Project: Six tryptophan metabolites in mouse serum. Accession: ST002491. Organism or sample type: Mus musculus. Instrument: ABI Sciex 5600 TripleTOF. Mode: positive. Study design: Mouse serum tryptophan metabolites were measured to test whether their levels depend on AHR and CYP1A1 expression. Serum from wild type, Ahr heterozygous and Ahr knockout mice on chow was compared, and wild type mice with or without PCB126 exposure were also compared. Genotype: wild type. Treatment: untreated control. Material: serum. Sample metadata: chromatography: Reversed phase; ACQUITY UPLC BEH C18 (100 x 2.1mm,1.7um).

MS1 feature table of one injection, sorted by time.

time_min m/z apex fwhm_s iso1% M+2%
6.81 490.3118 1.7e2 36 - -
6.85 421.2412 1.6e3 12 - -
6.85 257.1362 7.7e2 406 - -
6.85 416.2845 7.0e2 10 - -
6.85 399.2585 4.3e2 12 - -
6.85 327.1415 1.6e2 36 - -
6.85 184.9851 1.5e2 52 - -
6.85 357.0015 1.4e2 14 - -
6.85 165.0903 1.3e2 52 - -
6.85 542.3939 1.1e2 26 - -
6.85 69.0108 1.1e2 59 - -
6.85 108.9619 8.8e1 24 - -
6.89 195.1001 2.2e3 10 - -
6.89 299.1466 2.0e3 12 13 -
6.89 155.1058 1.0e3 10 - -
6.89 223.0941 8.0e2 10 - -
6.89 259.1544 7.6e2 7 - -
6.89 109.1004 6.9e2 10 - -
6.89 642.8707 5.2e2 14 60 -
6.89 183.1014 4.4e2 14 - -
6.89 117.9341 4.3e2 219 - -
6.89 357.1879 3.9e2 26 - -
6.89 227.1274 3.7e2 12 - -
6.89 173.0796 3.7e2 14 - -
6.89 236.9397 3.3e2 12 - -
6.89 241.1433 3.2e2 12 - -
6.89 368.2687 3.1e2 19 - -
6.89 137.0959 2.7e2 12 - -
6.89 151.0747 2.7e2 14 - -
6.89 363.1734 2.7e2 12 - -
6.89 281.1360 2.4e2 24 - -
6.89 123.0801 2.4e2 12 - -
6.89 699.4097 2.4e2 19 - -
6.89 605.3860 2.4e2 19 - -
6.89 505.3355 2.2e2 67 - -
6.89 402.2167 1.8e2 21 - -
6.89 124.0862 1.8e2 36 - -
6.89 79.0208 1.5e2 71 - -
6.89 253.1031 1.4e2 24 - -
6.89 257.1001 1.2e2 31 - -
6.89 160.9647 1.1e2 33 - -
6.89 59.0487 1.1e2 45 - -
6.89 80.0491 8.7e1 69 - -
6.93 393.2979 5.2e2 19 - -
6.93 370.2827 4.2e2 10 - -
6.93 483.3539 3.8e2 12 - -
6.93 209.0781 3.0e2 14 - -
6.93 285.2791 3.0e2 12 - -
6.93 269.1005 2.9e2 21 - -
6.93 415.2309 2.8e2 38 - -
6.93 279.1796 2.6e2 52 - -
6.93 67.0213 2.6e2 209 - -
6.93 257.2478 2.4e2 38 - -
6.93 410.2811 2.3e2 26 - -
6.93 525.3651 2.2e2 59 - -
6.93 377.2162 2.2e2 12 - -
6.93 468.3217 2.2e2 19 - -
6.93 432.2680 2.1e2 14 - -
6.93 190.9335 1.8e2 71 - -
6.93 98.9836 1.5e2 59 - -
6.93 87.9237 9.5e1 24 - -
6.93 73.9443 8.7e1 24 - -
6.97 325.2224 1.6e3 14 22 -
6.97 342.2494 6.8e2 17 - -
6.97 409.1754 4.4e2 14 - -
6.97 145.9291 3.1e2 38 - -
6.97 384.2951 2.0e2 21 - -
6.97 753.9353 1.8e2 24 - -
6.97 193.0843 1.8e2 24 - -
6.97 138.9767 1.8e2 33 - -
6.97 563.3791 1.7e2 62 - -
6.97 713.4157 1.5e2 26 - -
6.97 131.9662 8.6e1 26 - -
7.01 129.0523 7.5e1 14 - -
7.05 303.1774 1.5e3 14 - -
7.05 363.2179 2.7e2 12 - -
7.05 331.1736 1.3e2 14 - -
7.05 249.1807 1.2e2 12 - -
7.05 258.8871 1.2e2 24 - -
7.05 205.0856 1.1e2 17 - -
7.09 158.9611 2.1e3 247 12 -
7.09 754.4389 2.2e2 12 - -
7.09 341.0923 2.0e2 14 - -
7.09 361.1845 1.5e2 17 - -
7.09 139.9633 1.4e2 29 - -
7.09 119.0860 1.3e2 33 - -
7.09 279.1201 1.1e2 17 - -
7.09 171.9939 9.0e1 17 - -
7.09 161.0955 7.1e1 14 - -
7.09 237.1104 7.0e1 14 - -
7.13 539.3122 4.4e2 7 - -
7.13 698.4061 3.7e2 14 - -
7.13 594.8469 3.7e2 12 - -
7.13 281.1961 3.3e2 12 - -
7.13 329.1551 2.6e2 17 - -
7.13 538.8097 2.5e2 21 - -
7.13 182.9618 2.4e2 74 - -
7.13 313.1418 2.2e2 10 - -
7.13 177.0899 2.2e2 10 - -
7.13 249.1103 2.1e2 12 - -
7.13 809.4720 1.9e2 17 116 -
7.13 336.1327 1.7e2 21 - -
7.13 193.1230 1.7e2 14 - -
7.13 194.1187 1.5e2 14 - -
7.13 130.1588 1.4e2 71 - -
7.13 85.9407 1.0e2 36 - -
7.17 465.2673 9.4e2 12 21 -
7.17 460.3137 3.8e2 12 - -
7.21 126.9638 2.5e2 83 - -
7.21 274.1713 2.4e2 21 - -
7.21 211.1326 2.2e2 12 - -
7.21 437.2739 1.1e2 29 - -
7.25 98.9609 2.0e2 83 - -
7.29 369.2489 9.1e2 17 - -
7.33 386.2761 1.1e3 17 34 -
7.33 319.1293 5.3e2 7 - -
7.33 705.9129 3.0e2 17 - -
7.33 128.9692 2.5e2 26 - -
7.33 405.2116 2.4e2 14 - -
7.33 251.1247 2.3e2 24 - -
7.37 437.1421 2.1e3 7 - -
7.37 321.1320 1.3e3 17 - -
7.37 288.0548 1.1e3 10 - -
7.37 255.0583 8.5e2 14 - -
7.37 761.4502 6.5e2 17 - -
7.37 517.2939 3.6e2 14 - -
7.41 223.0947 7.0e2 12 - -
7.41 335.1270 6.3e2 40 - -
7.41 289.0576 5.2e2 14 - -
7.41 345.1905 5.0e2 17 - -
7.41 547.3443 3.6e2 24 - -
7.41 467.3213 3.3e2 43 - -
7.41 295.1538 3.2e2 19 - -
7.41 179.1056 2.9e2 24 - -
7.41 201.0710 1.9e2 19 - -
7.45 347.2039 1.2e3 12 - -
7.45 253.1071 8.1e2 14 - -
7.45 509.2955 6.8e2 7 - -
7.45 983.0759 5.5e2 12 - -
7.45 920.5405 5.1e2 12 - -
7.45 705.4140 4.9e2 36 - -
7.45 976.0694 4.4e2 12 - -
7.45 459.2564 4.3e2 24 - -
7.45 872.0137 3.9e2 14 171 -
7.45 217.1059 3.2e2 19 - -
7.45 392.2876 2.4e2 57 - -
7.45 184.0580 2.1e2 33 - -
7.49 195.0988 1.5e3 10 - -
7.49 311.1468 1.4e3 7 - -
7.49 271.1522 1.2e3 33 - -
7.49 601.2664 1.1e3 10 - -
7.49 315.1781 1.0e3 356 - -
7.49 251.1854 5.1e2 19 - -
7.49 109.1006 4.4e2 14 - -
7.49 816.4846 4.4e2 14 120 -
7.49 489.3032 4.0e2 21 - -
7.49 167.1066 2.7e2 12 - -
7.49 253.1408 2.2e2 21 - -
7.53 295.2115 1.0e3 12 - -
7.53 277.1032 6.1e2 12 - -
7.53 360.2055 2.0e2 21 - -
7.56 402.2229 1.5e3 7 29 -
7.56 269.1363 1.3e3 10 - -
7.56 327.0771 1.2e3 12 - -
7.56 197.1156 5.8e2 14 - -
7.56 806.4669 2.2e2 19 - -
7.60 843.8264 2.4e2 14 - -
7.64 435.2562 2.2e3 17 23 -
7.64 430.3001 9.6e2 17 23 -
7.64 413.2728 7.1e2 19 - -
7.68 139.1114 5.2e2 7 - -
7.68 553.3199 4.0e2 7 - -
7.68 918.5440 3.3e2 24 - -
7.68 880.5182 3.1e2 12 - -
7.68 415.2300 2.4e2 86 - -
7.68 737.4317 1.6e2 14 - -
7.68 774.4505 1.5e2 17 - -
7.68 374.2231 1.3e2 19 - -
7.72 548.3605 3.5e2 12 - -
7.72 541.3949 3.5e2 24 - -
7.72 928.5441 3.1e2 21 - -
7.72 983.5820 2.5e2 12 - -
7.72 821.8689 2.5e2 17 - -
7.72 917.8727 2.3e2 10 - -
7.72 396.2609 1.5e2 14 - -
7.76 792.9777 1.1e3 7 - -
7.76 451.1236 7.2e2 14 - -
7.80 195.0996 9.9e2 10 - -
7.80 218.2111 4.7e2 7 - -
7.80 848.5029 2.8e2 24 - -
7.84 339.2378 1.0e3 19 27 -
7.84 245.1144 6.2e2 14 - -
7.84 179.1067 5.8e2 7 - -
7.88 479.2819 1.6e3 12 19 -
7.88 163.0750 1.1e3 12 - -
7.88 311.1474 6.4e2 12 - -
7.88 356.2649 5.2e2 19 - -
7.88 239.1269 1.8e2 52 - -
7.92 475.2888 9.9e2 10 - -
7.92 474.3260 8.2e2 12 - -
